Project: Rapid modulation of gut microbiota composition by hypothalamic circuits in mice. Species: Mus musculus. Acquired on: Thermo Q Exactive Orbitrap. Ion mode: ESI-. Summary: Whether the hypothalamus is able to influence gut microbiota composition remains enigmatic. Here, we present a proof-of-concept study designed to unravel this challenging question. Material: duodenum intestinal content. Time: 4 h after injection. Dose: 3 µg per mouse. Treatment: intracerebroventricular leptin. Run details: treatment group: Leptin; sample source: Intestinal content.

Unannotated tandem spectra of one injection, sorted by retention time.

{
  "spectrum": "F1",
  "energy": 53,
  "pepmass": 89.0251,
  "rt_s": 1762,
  "ions": [[71.0143,6],[82.5963,4],[89.0251,100]]
}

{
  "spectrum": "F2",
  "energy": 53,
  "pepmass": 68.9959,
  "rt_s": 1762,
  "ions": [[57.3530,100]]
}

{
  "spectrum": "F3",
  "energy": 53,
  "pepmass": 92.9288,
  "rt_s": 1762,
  "ions": [[53.9724,30],[64.0068,47],[65.0145,96],[92.9291,100]]
}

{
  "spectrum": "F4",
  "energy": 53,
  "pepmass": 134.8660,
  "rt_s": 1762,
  "ions": [[52.0248,11],[65.0146,42],[66.0097,13],[80.9319,11],[91.9888,14],[91.9938,17],[92.0263,95],[134.8670,100]]
}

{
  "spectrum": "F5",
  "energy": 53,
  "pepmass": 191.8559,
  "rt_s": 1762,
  "ions": [[61.9884,100],[61.9910,18],[76.0904,14],[89.0680,15],[145.8645,33],[163.8738,33]]
}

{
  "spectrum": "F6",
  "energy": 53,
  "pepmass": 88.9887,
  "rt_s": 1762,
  "ions": [[51.0163,68],[57.8655,96],[60.2319,90],[65.2333,87],[66.7306,88],[69.9160,92],[70.8158,89],[72.6865,100]]
}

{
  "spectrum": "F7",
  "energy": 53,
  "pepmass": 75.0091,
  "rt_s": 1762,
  "ions": [[52.5262,19],[56.6147,21],[66.7315,21],[75.0091,100]]
}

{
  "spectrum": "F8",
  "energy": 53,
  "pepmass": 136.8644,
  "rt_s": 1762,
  "ions": [[60.0463,25],[79.9579,48],[91.9902,50],[132.0118,28],[136.8642,100]]
}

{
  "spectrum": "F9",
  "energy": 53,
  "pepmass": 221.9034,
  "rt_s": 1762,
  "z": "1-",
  "ions": [[55.8910,44],[91.9921,100],[99.9269,56],[118.9011,81],[120.8828,44],[197.8162,53]]
}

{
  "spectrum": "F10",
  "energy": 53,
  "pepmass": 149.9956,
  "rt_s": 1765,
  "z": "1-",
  "ions": [[86.1120,24],[91.9897,34],[106.0060,67],[149.9956,100]]
}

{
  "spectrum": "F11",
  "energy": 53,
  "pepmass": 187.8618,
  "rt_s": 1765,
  "ions": [[61.9884,100],[84.1165,3],[91.9903,4],[111.0186,3],[141.8695,63],[145.0943,3],[159.8800,36],[187.8627,5]]
}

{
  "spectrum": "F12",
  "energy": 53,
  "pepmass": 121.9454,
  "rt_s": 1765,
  "ions": [[57.4343,2],[61.9883,100],[91.9932,3],[94.0310,4]]
}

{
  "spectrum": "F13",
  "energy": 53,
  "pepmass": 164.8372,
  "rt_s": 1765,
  "ions": [[61.9884,45],[72.9696,23],[73.9240,26],[102.0192,26],[164.8379,100]]
}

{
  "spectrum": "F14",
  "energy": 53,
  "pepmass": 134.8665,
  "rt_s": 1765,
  "ions": [[65.0146,45],[66.0097,23],[91.9922,21],[92.0263,68],[134.8669,100]]
}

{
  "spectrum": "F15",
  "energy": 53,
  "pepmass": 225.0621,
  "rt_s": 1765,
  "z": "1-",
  "ions": [[61.9882,100],[62.9850,57],[68.1163,61],[75.1763,69],[81.6151,79],[81.6892,77],[96.3254,68],[116.2186,72],[125.0256,65]]
}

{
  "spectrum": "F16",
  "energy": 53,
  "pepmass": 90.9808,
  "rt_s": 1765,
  "ions": [[55.5016,98],[56.4764,100],[63.6363,93],[67.3019,100]]
}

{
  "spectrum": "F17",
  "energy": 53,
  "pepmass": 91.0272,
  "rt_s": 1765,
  "ions": [[52.7620,97],[76.9298,100],[81.2487,93],[85.7267,100]]
}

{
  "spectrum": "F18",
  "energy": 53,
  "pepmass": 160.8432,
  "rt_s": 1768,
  "ions": [[50.1617,8],[76.6843,8],[91.9932,12],[92.9301,10],[160.8432,100]]
}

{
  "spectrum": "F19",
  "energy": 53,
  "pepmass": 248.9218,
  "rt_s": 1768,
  "ions": [[61.9885,28],[91.9896,38],[99.9271,100],[149.1334,22],[155.1099,19]]
}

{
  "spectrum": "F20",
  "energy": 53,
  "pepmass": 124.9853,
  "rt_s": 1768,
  "ions": [[52.0197,3],[61.9884,100],[91.9908,7],[96.9613,7]]
}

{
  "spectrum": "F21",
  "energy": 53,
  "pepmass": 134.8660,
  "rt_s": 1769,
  "ions": [[65.0145,47],[66.0100,18],[89.0252,11],[91.9901,15],[92.0262,100],[134.8669,91]]
}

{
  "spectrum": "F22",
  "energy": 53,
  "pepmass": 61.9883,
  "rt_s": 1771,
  "ions": [[61.9883,100]]
}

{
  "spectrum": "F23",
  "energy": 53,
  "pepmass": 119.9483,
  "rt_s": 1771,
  "ions": [[61.9884,100],[91.9902,1]]
}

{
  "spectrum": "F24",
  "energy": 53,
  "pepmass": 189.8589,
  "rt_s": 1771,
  "ions": [[61.9883,100],[82.9325,6],[143.8668,50],[161.8774,30]]
}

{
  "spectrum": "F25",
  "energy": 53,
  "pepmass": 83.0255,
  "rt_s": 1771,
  "ions": [[81.0807,12],[83.0256,100]]
}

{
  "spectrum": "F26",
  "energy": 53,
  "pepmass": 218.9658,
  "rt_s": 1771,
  "ions": [[61.9885,43],[68.9959,100],[112.9879,30],[156.1138,27],[157.0651,27]]
}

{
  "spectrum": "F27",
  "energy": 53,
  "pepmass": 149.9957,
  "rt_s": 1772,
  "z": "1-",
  "ions": [[63.0610,30],[70.9193,30],[86.9175,29],[91.9899,100],[108.0219,37],[140.1297,30]]
}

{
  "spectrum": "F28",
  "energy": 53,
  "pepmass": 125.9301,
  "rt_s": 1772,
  "ions": [[51.4376,57],[51.7424,52],[56.8807,54],[67.2878,54],[67.6759,46],[91.9937,70],[110.8698,57],[118.5763,57],[125.9310,100]]
}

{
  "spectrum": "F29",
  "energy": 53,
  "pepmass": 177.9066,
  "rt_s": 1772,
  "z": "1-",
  "ions": [[50.2991,19],[51.1950,21],[51.4355,19],[54.1674,19],[57.2711,21],[61.9883,100],[63.1885,28],[68.9992,22],[69.7200,22],[70.8609,24],[100.4623,23],[117.3432,27],[150.4057,23]]
}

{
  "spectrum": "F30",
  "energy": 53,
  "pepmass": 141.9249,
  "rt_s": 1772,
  "ions": [[52.5807,26],[53.7234,29],[55.3567,28],[56.5545,33],[67.3346,33],[67.5335,29],[71.3331,28],[79.8427,30],[85.7088,27],[99.9269,100],[107.9693,33],[109.9353,53]]
}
